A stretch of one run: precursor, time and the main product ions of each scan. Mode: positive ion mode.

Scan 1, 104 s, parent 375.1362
strong (>30%): 178.0500
medium (5-30%): 150.0549 179.0535 196.0606
weak (<5%): 85.0289 97.0286 127.0390 151.0582 166.0499 177.0555 194.0449 197.0644 199.0938

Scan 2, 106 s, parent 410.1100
strong (>30%): 248.0530 410.1058
medium (5-30%): 185.0446 232.0632 264.0211 266.9869
weak (<5%): 84.0462 177.0565 249.0602 267.9930 282.0324 308.9957 366.0524 384.0637

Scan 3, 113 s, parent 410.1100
strong (>30%): 248.0526 410.1057
medium (5-30%): 85.0298 177.0569 185.0448 203.0557 204.0685 232.0604 249.0611 250.0712 266.9868
weak (<5%): 127.0404 150.0570 308.9967

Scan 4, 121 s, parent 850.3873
strong (>30%): 493.2808 494.2842
medium (5-30%): 155.1178 251.0744 265.0859
weak (<5%): 98.0980 100.0761 119.0508 214.1948 229.2022 266.0932 450.2466 464.2547 495.2869

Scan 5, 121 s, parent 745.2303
strong (>30%): 178.0499 208.0604
medium (5-30%): 150.0550 179.0535 180.0658 196.0605 209.0640 226.0709
weak (<5%): 178.0284 193.0384 197.0665 207.1403 227.0759 515.2706

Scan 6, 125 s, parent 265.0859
strong (>30%): 91.0547 119.0494 120.0576 265.0862
medium (5-30%): 105.0715 120.0825 145.0303 146.0362 157.1031 173.0990 187.0773 196.0636 229.1244 247.1373

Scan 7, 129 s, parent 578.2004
strong (>30%): 157.0782 196.0604 203.0814 342.1443
medium (5-30%): 130.0666 140.0723 153.0562 181.0368 204.0850 214.0715 224.0554 325.1239 343.1545 531.2371

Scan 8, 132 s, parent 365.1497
strong (>30%): 119.0494 120.0576 265.0859
medium (5-30%): 85.0299 91.0556 121.1023 127.0404 146.0373 266.0937
weak (<5%): 86.0979 97.0295 205.0491 209.1198 348.2789

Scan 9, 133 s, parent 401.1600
strong (>30%): 167.0728 177.0546 315.0873 330.1100 368.1267 383.1488 384.1528
medium (5-30%): 107.0508 127.0406 217.0897 236.1531 291.1063 331.1205 351.1291

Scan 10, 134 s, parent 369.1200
strong (>30%): 145.0284 177.0547
medium (5-30%): 91.0557 178.0582 207.0654 213.1268
weak (<5%): 85.0299 97.0300 117.0352 127.0407 146.0319 175.0414 193.0891 208.0645

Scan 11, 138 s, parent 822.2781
strong (>30%): 166.0499 196.0605 224.0554
medium (5-30%): 153.0546 181.0372 194.0478 197.0640 225.0623 226.0708 256.0815
weak (<5%): 137.0474 167.0557 196.0355 437.1501

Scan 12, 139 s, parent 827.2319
strong (>30%): 185.0422 379.0872 409.0978 410.1024 440.1165
medium (5-30%): 96.0186 97.0275 113.0212 128.0446 157.0474 169.0472 186.0494 231.0473 246.0375

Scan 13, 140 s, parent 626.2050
strong (>30%): 185.0421 231.0477 379.0872
medium (5-30%): 95.0119 96.0187 113.0227 125.0228 127.0390 128.0461 157.0493 169.0474 186.0491 380.0915 410.1082

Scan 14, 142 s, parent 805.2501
strong (>30%): 166.0500 196.0605
medium (5-30%): 153.0546 167.0534 181.0371 194.0449 197.0639 224.0554 225.0623 226.0712 256.0816
weak (<5%): 123.0443 137.0475 195.0509

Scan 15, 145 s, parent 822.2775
strong (>30%): 166.0499 196.0605 224.0553
medium (5-30%): 153.0546 181.0370 194.0449 197.0639 225.0619 226.0709 256.0815
weak (<5%): 137.0473 167.0534 238.0712 257.0850

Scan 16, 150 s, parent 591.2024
strong (>30%): 591.2039
medium (5-30%): 177.0569 185.0445 232.0743
weak (<5%): 86.0974 89.0610 95.0114 113.0224 201.0392 203.0551 381.1183 407.1386 505.1227 561.1948

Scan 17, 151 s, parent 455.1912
strong (>30%): 455.1888
medium (5-30%): 239.0890
weak (<5%): 86.0978 87.0456 101.0607 115.0880 172.0983 207.0660 240.0354 240.0940 271.0467 293.7184 351.0926 373.2027

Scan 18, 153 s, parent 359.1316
strong (>30%): 359.1310
medium (5-30%): 315.1410
weak (<5%): 84.0823 86.0976 97.0297 120.0819 127.0014 147.0456 155.1195 156.0822 177.0569 210.0258 273.1351 316.1500

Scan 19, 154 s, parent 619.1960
strong (>30%): 287.0549 619.1990
medium (5-30%): 258.1446
weak (<5%): 120.0819 161.0944 177.0573 187.1457 205.0500 232.0734 251.0912 257.0473 287.0107 391.1064

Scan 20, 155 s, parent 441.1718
strong (>30%): 287.0369 289.0530
medium (5-30%): 84.0819 85.0297 86.0975 147.0458 177.0563 202.1095 243.0515 245.0662 288.0448 290.0605 397.1886 409.1024

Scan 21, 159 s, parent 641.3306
strong (>30%): 597.3007 641.3274
medium (5-30%): 110.0727 177.0570 280.1268 540.2918 598.3167
weak (<5%): 127.0400 147.0459 181.0523 207.0668 249.8169 514.1248 541.2952

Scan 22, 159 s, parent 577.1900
strong (>30%): 577.1891
medium (5-30%): 86.0978 101.0714 163.0412 191.0737 205.0501 250.0849 349.0889
weak (<5%): 127.0406 147.0450 169.0483 177.0562 227.1783 350.0957

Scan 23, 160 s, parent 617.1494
strong (>30%): 227.1063 244.1291 617.1472
medium (5-30%): 86.0979 147.0781 199.1138 228.1140 258.1483 308.0349 331.1003 389.1657
weak (<5%): 120.0823 147.0454 231.1413

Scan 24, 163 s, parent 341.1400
strong (>30%): 137.0598 175.0779
medium (5-30%): 81.0712 123.1184 161.0623 181.0519 187.0754 199.0781 219.0842 251.1109 265.0904 279.1061 280.1109 311.1338

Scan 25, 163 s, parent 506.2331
strong (>30%): 127.0326 462.2420 463.2451
medium (5-30%): 185.0981 385.1578 403.1684 404.1721 464.2434 506.2331
weak (<5%): 111.0569 126.0248 145.0448 186.1058 386.1613

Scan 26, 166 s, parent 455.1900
strong (>30%): 455.1887
medium (5-30%): 177.0328
weak (<5%): 86.0978 87.0455 93.0711 95.0865 127.0401 130.0517 147.0448 162.0242 172.0990 179.0498 261.1527 409.1585

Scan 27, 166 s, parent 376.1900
strong (>30%): 197.1286
medium (5-30%): 169.1359 198.1318 332.1126 376.1929
weak (<5%): 81.0712 84.0455 86.0976 107.0866 123.1184 141.1039 147.0455 197.1035 360.1128

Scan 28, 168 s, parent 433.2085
strong (>30%): 155.0703 347.1462 433.2058
medium (5-30%): 83.0504 111.0445 156.0740 166.0498 173.0810 196.0605 217.1105 271.0640 331.1580 375.1481 389.1810

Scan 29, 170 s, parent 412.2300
strong (>30%): 236.1491 412.2323
medium (5-30%): 93.0711 115.0879 144.1036 147.0447 269.1512 394.2258
weak (<5%): 81.0709 86.0977 113.0613 121.1021 134.0288 237.1553

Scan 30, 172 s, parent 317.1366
strong (>30%): 317.1360
medium (5-30%): 81.0712 140.1082 147.0458 167.0705 181.0519 272.0958
weak (<5%): 84.0454 86.0976 123.1181 143.0961 161.0607 202.1095 207.0673

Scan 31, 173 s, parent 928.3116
strong (>30%): 928.3113
medium (5-30%): 88.8827 162.0564 207.0676 248.9968 273.1241 317.0594 333.0592 710.2056
weak (<5%): 122.0548 151.0396

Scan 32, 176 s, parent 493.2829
strong (>30%): 265.0856 493.2814
medium (5-30%): 98.0970 119.0509 120.0584 149.0616 155.1177 177.0551 209.0839 214.1945 229.2027 251.0703 266.0935 464.2637

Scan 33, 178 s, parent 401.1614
strong (>30%): 167.0705 306.1543 368.1267 383.1487 384.1524
medium (5-30%): 81.0713 185.1013 217.0860 279.1061 291.1065 307.1026 330.1149 337.1136 351.1294

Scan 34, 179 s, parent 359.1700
strong (>30%): 287.1466 359.1670
medium (5-30%): 81.0709 86.0975 111.0820 123.1184 147.0459 202.1104 215.1260 288.1500
weak (<5%): 95.0868 121.0660 177.0566 314.1438

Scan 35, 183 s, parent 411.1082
strong (>30%): 136.0429 411.1119
medium (5-30%): 81.0712 85.0295 93.0710 95.0865 99.0459 109.0298 123.1183 147.0460 177.0567
weak (<5%): 131.0726 202.1100 221.1356

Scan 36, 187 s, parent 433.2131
strong (>30%): 155.0703 433.2141
medium (5-30%): 81.0712 83.0505 111.0456 127.0773 129.0562 156.0760 173.0810 196.0632 202.1104 217.1069 389.1886
weak (<5%): 123.1181

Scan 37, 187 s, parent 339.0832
strong (>30%): 339.0837
medium (5-30%): 145.0306 177.0545
weak (<5%): 81.0709 85.0299 86.0977 123.1184 127.0405 137.0601 145.0510 147.0462 178.0607 202.1103 265.0902

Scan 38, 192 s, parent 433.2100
strong (>30%): 155.0703
medium (5-30%): 81.0713 83.0505 111.0456 121.0662 156.0760 173.0808 196.0635 217.1105 389.1811
weak (<5%): 127.0772 129.0558 147.0456 181.0514

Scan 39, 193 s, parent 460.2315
strong (>30%): 373.1623 460.2308
medium (5-30%): 195.1044 250.1206 266.1125 357.1674 374.1647 401.1656 402.1638
weak (<5%): 123.1181 147.0454 199.1499 267.1201 358.1730

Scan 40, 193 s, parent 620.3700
strong (>30%): 236.1491 287.0549 306.1542 336.1653
medium (5-30%): 236.1278 237.1562 288.0639 288.1488 307.1638 318.1601 319.1670 337.1751 358.1935 376.2046

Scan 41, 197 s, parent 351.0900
strong (>30%): 123.1184 146.0602 162.0552 177.0547 227.0854 323.0915 351.0864
medium (5-30%): 81.0713 99.0453 172.0415 190.0513 202.1104 308.0723 324.0985

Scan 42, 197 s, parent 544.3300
strong (>30%): 457.2563 544.3231
medium (5-30%): 127.0401 147.0454 177.0546 441.2689 458.2596 485.2601
weak (<5%): 162.0576 284.0197 351.0836 442.2722 486.2572 514.2107

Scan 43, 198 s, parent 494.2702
strong (>30%): 130.0652 464.2544 465.2577
medium (5-30%): 81.0713 131.0704 209.0842 279.2321 419.2335 420.2449 448.2661 476.2624 476.3300 477.2657 494.2716

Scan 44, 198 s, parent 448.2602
strong (>30%): 448.2593
medium (5-30%): 403.2380 420.2644
weak (<5%): 147.0457 148.1132 155.0724 176.1460 188.1462 217.1080 293.2156 404.2502 421.2681 422.2777 433.2055

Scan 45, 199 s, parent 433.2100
strong (>30%): 155.0703
medium (5-30%): 83.0505 111.0444 127.0771 156.0738 173.0808 185.0449 196.0635 202.1111 217.1104 389.1875
weak (<5%): 123.1180 129.0559 293.2140

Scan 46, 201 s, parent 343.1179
strong (>30%): 81.0712 137.0616 185.1003 201.0578 265.0900 293.0800 307.0958 325.1066
medium (5-30%): 123.1184 202.1104 233.0633 237.0947 266.0948 294.0894

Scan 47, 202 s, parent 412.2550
strong (>30%): 131.0704
medium (5-30%): 103.0770 132.0751
weak (<5%): 81.0714 87.0455 97.0665 105.0714 117.0917 123.1182 187.1825 189.1143 191.0719 301.1443 369.2545

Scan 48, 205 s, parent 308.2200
strong (>30%): 308.2219
medium (5-30%): 290.2113 291.2158
weak (<5%): 81.0713 120.0820 122.0611 123.1185 136.0772 177.0570 179.1329 202.1103 262.2166 290.1815 291.1644

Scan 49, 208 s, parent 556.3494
strong (>30%): 236.1492 331.1988 520.3268
medium (5-30%): 127.0406 144.1038 237.1525 332.2086 360.2070 426.2549 442.2438 502.3167 521.3299 538.3367 539.3510

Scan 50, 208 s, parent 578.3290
strong (>30%): 266.1122 294.1082 491.2614 492.2655 578.3311
medium (5-30%): 155.0702 175.0410 250.1217 267.1206 295.1174 350.0850 475.2752 519.2581 525.1182

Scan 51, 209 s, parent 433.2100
strong (>30%): 155.0703 433.2076
medium (5-30%): 83.0505 111.0445 121.0665 129.0563 156.0760 173.0834 217.1070 389.1888
weak (<5%): 81.0712 123.1180 127.0764 196.0627

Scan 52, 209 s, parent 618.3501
strong (>30%): 306.1546
medium (5-30%): 236.1491 288.1441 307.1579 336.1645
weak (<5%): 87.0454 144.1041 145.0513 237.1569 289.1517 392.1979 536.3306 568.3200 586.3355

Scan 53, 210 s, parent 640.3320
strong (>30%): 241.0681 328.1364
medium (5-30%): 225.0769 241.0456 242.0709 258.1354 271.0789 329.1408
weak (<5%): 110.0721 127.0406 155.0704 174.1513 269.0668 553.2715

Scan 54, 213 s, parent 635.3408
strong (>30%): 635.3401
medium (5-30%): 236.1492 237.1561 306.1545 307.1637 336.1654
weak (<5%): 144.1031 147.0455 162.0570 211.0988 229.1238 288.1487 335.0980 337.1721

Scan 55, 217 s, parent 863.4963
strong (>30%): 303.1566
medium (5-30%): 162.0550 304.1596 321.1669
weak (<5%): 109.0298 127.0406 130.0664 146.0614 147.0453 188.0361 190.0527 303.1239 322.1754 399.4889

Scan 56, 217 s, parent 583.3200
strong (>30%): 303.1563
medium (5-30%): 147.0440 204.1048 236.1534 266.9973 303.1237 304.1599 321.1673 422.0669 438.2371
weak (<5%): 86.0979 322.1755 420.2320 552.3264

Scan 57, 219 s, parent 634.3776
strong (>30%): 236.1492 306.1545 336.1652
medium (5-30%): 237.1527 288.1443 306.1223 307.1583 318.1540 337.1679 376.1962
weak (<5%): 117.0788 144.1022 319.1675 377.2059

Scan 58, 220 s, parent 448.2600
strong (>30%): 448.2585
medium (5-30%): 81.0712 95.0868 155.0702 173.0834 217.1099 420.2710 433.2063
weak (<5%): 86.0978 97.0663 123.1180 147.0458 389.1848 403.2427

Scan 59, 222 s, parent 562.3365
strong (>30%): 266.1123 475.2665 476.2701 562.3350
medium (5-30%): 250.1177 267.1176 294.1073 353.1810 459.2720 460.2769 467.2404 485.2506 486.2537
weak (<5%): 457.2560

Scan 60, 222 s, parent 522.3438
strong (>30%): 236.1492 504.3321 522.3429
medium (5-30%): 144.1020 236.1273 237.1523 331.1987 486.3214 505.3353
weak (<5%): 93.0714 135.0823 185.1007 236.1159 480.3366

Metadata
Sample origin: Zea mays
Mass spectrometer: Q-Exactive
Run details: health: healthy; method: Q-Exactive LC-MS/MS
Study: 3D-Maize I
Repository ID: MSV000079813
